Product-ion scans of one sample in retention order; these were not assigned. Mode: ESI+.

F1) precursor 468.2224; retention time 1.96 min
strong (>30%): 155.0700 227.0910
medium (5-30%): 73.0289 141.0544 147.0440 151.0758 167.0701 168.1011 179.0692 195.0642 209.0808 306.2043 335.3695 335.4115 357.1315 424.1602
weak (<5%): 140.0469 154.8105 165.7983 177.0539 211.0961 318.0381

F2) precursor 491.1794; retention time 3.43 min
strong (>30%): 307.1207 325.1323 445.1737 491.1805
medium (5-30%): 158.9963 265.1104 283.1219 427.1649
weak (<5%): 58.9083 59.9556 71.0284 114.9465 215.0797 247.0995 415.3428

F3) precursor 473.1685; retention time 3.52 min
strong (>30%): 249.0795 307.1208 427.1626
medium (5-30%): 158.9960 267.0902 289.1115 385.1524 409.1557 473.1734
weak (<5%): 93.0185 236.8619 265.1100 283.1191 325.1295 443.1516

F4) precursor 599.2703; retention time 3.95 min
strong (>30%): 406.1737
medium (5-30%): 303.1088 316.1422 325.1476 406.6754 425.1474
weak (<5%): 123.0803 137.0958 200.0436 213.0772 222.0824 323.1159 346.1533 365.1273 443.1568 485.1686

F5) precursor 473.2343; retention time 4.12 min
strong (>30%): 473.2346
medium (5-30%): 307.1211 325.1313 427.1626
weak (<5%): 98.9759 158.9963 177.0065 219.0175 265.1106 283.1218 311.1829 339.1383 367.1423 445.1733

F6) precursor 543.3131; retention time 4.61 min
strong (>30%): 543.3128
medium (5-30%): 363.2495 365.2657
weak (<5%): 50.9888 74.0116 82.9183 335.3300 474.7447

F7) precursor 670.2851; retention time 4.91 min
strong (>30%): 151.0386 191.0697 387.1427
medium (5-30%): 104.0708 137.0597 167.0699 179.0696 181.0488 209.0804 235.0961 263.0911 355.1159 369.1325
weak (<5%): 147.0440 165.0534 203.0696 205.0862 219.1005 233.0801 295.0963 327.1218 517.1819

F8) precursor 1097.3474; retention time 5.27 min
strong (>30%): 325.0698 427.1027 607.1656
medium (5-30%): 82.9086 155.1546 159.0629 295.0589 311.1254 335.3275 349.0703 351.0850 379.0800 391.0767 409.0898 445.1117 453.1190 471.1273 487.1237 633.1768 746.2517 1071.2543

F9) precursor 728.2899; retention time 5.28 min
strong (>30%): 151.0387 191.0698 387.1426
medium (5-30%): 137.0596 167.0697 181.0494 209.0805 235.0958 263.0909 327.1211 355.1164 369.1328
weak (<5%): 131.0487 147.0432 163.0752 179.0699 189.0913 203.0692 205.0852 233.0808 359.1490 517.1867

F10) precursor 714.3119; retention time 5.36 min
strong (>30%): 181.0488 191.0699
medium (5-30%): 137.0599 151.0386 167.0697 195.0640 209.0802 219.1008 235.0963 263.0913 325.1058 355.1169 357.1314 385.1269 387.1436 417.1507 478.8112
weak (<5%): 87.8609 118.1142 159.9259 175.0748 242.2194

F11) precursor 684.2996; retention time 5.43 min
strong (>30%): 151.0387 191.0699 387.1425
medium (5-30%): 137.0593 167.0699 181.0488 205.0461 209.0801 263.0905 355.1165
weak (<5%): 147.0439 163.0753 165.0543 179.0696 203.0700 206.0499 219.1014 233.0802 235.0973 309.1098 327.1226 369.1320

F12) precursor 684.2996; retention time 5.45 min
strong (>30%): 151.0386 191.0698 205.0464 387.1433
medium (5-30%): 137.0597 147.0434 179.0692 181.0493 206.0494 209.0803 233.0782 245.0777 263.0901 355.0691 355.1163 359.0281 666.0497
weak (<5%): 131.0486 167.0718 205.0857 327.1206 632.6133

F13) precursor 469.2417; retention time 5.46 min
strong (>30%): 71.0497 85.0289 95.0858 107.0856 109.1013 119.0855 121.1010 123.1168 127.0390 127.1118 133.1011 135.1168 147.1166 159.1164 189.1636 201.1630 203.1794 311.2003 329.2099 451.2311 469.2404
medium (5-30%): 145.1012

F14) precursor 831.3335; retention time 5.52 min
strong (>30%): 181.0488 191.0699 209.0806 263.0911
medium (5-30%): 167.0697 177.0544 181.0858 195.0653 219.1014 233.0805 235.0961 357.1327 385.1291 399.1440 417.1517
weak (<5%): 149.0601 153.0916 163.0755 188.0701 193.0851 267.1024 545.5806

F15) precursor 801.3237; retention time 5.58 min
strong (>30%): 191.0699 209.0803
medium (5-30%): 137.0594 151.0388 167.0698 177.0547 181.0492 188.0702 263.0909 335.3876 355.1163 385.1291 387.1432 417.1533 670.5400
weak (<5%): 82.9185 125.1066 133.0807 357.1307 358.9338 369.1331 549.6385

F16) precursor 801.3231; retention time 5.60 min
strong (>30%): 181.0493 191.0698 263.0921
medium (5-30%): 131.1678 137.0595 151.0390 167.0701 188.0705 209.0805 254.2992 297.8154 385.1274 387.1430 417.1536 499.2667 747.7026
weak (<5%): 65.9233

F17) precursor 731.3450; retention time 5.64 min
strong (>30%): 731.3465
medium (5-30%): 140.1749 198.8255 329.0836 335.3658 335.4075 405.4658 549.5413

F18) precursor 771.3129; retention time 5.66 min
strong (>30%): 151.0388 191.0698 387.1425
medium (5-30%): 137.0595 163.0750 167.0700 181.0493 188.0704 209.0809 263.0904 355.1166
weak (<5%): 131.0487 147.0436 217.0845 219.1007 233.0800 309.1112 327.1203 369.1327 495.0813 517.1879 560.8829

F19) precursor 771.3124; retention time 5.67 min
strong (>30%): 151.0387 191.0699 387.1429
medium (5-30%): 137.0597 167.0693 181.0495 188.0703 209.0804 235.0959 263.0904 355.1167 369.1316
weak (<5%): 66.8939 79.8984 165.0547 219.1008 233.0806 351.1176 357.1306 405.7787 731.0781

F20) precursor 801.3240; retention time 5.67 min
strong (>30%): 151.0388 191.0700 209.0804 387.1425
medium (5-30%): 137.0591 167.0701 177.0545 181.0496 181.0857 188.0700 233.0798 235.0959 263.0912 355.1167
weak (<5%): 149.0601 203.0690 219.1018 357.1313 369.1342 385.1256 417.1535 422.2427

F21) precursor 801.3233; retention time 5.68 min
strong (>30%): 191.0700 209.0807
medium (5-30%): 137.0598 151.0387 167.0703 177.0537 181.0492 181.0847 233.0805 235.0964 263.0909 355.1171 385.1270 387.1424 417.1516
weak (<5%): 193.0850 195.0648 219.1013 325.1068 327.1214 357.1307 369.1313

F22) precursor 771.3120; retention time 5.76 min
strong (>30%): 151.0388 191.0698 387.1426
medium (5-30%): 137.0598 167.0702 181.0492 188.0700 263.0911 355.1172
weak (<5%): 131.0486 147.0440 163.0751 175.0749 179.0694 187.0744 209.0798 219.1021 233.0796 327.1228 329.1381 369.1321 519.0776

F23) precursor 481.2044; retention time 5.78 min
strong (>30%): 481.2020
medium (5-30%): 289.0523 335.3973 437.2140 463.1921
weak (<5%): 82.8709 82.9139 98.1110 165.1443 183.2296 245.0641 335.3604 360.3723 395.1984 440.1413

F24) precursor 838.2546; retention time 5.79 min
strong (>30%): 325.0698 427.1010
medium (5-30%): 295.0596 349.0687 379.0803 391.0800 409.0899 433.1131 445.1113 721.1968
weak (<5%): 185.9698 205.2229 335.3853 336.2373 405.0174 419.0145 486.2019 544.8503

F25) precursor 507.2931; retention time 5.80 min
strong (>30%): 507.2921
medium (5-30%): 203.0523 327.2280 329.2428
weak (<5%): 122.8606 131.0860 212.1119

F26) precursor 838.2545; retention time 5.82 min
strong (>30%): 325.0700 427.1021
medium (5-30%): 94.8991 126.0418 167.8187 173.9001 290.0026 295.0597 349.0701 379.0789 391.0794 409.0908 433.1110 445.1139 465.8546 721.1820

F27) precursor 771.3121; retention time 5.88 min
strong (>30%): 151.0388 191.0697 387.1428
medium (5-30%): 137.0598 181.0490 188.0705 209.0804 235.0952 263.0909 355.1166 369.1337
weak (<5%): 82.9133 130.0649 147.0432 149.1740 163.0749 167.0700 179.0695 233.0794 608.8984 616.2878

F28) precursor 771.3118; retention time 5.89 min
strong (>30%): 151.0385 191.0700 387.1431
medium (5-30%): 137.0594 167.0699 181.0497 188.0698 209.0805 263.0898 314.8806 355.1150 472.5357 473.8346 674.0937 767.5193
weak (<5%): 71.9526 133.1007 137.9055

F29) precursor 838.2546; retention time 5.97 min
strong (>30%): 325.0698 427.1016
medium (5-30%): 295.0596 349.0700 379.0800 391.0799 409.0908 445.1116 721.1961
weak (<5%): 283.0600

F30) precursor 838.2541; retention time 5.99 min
strong (>30%): 325.0698 427.1012
medium (5-30%): 295.0594 349.0702 379.0797 391.0816 409.0906 445.1113 721.1941
weak (<5%): 283.0595 601.1547

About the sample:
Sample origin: Celtis occidentalis
Mass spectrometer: Orbitrap Fusion
This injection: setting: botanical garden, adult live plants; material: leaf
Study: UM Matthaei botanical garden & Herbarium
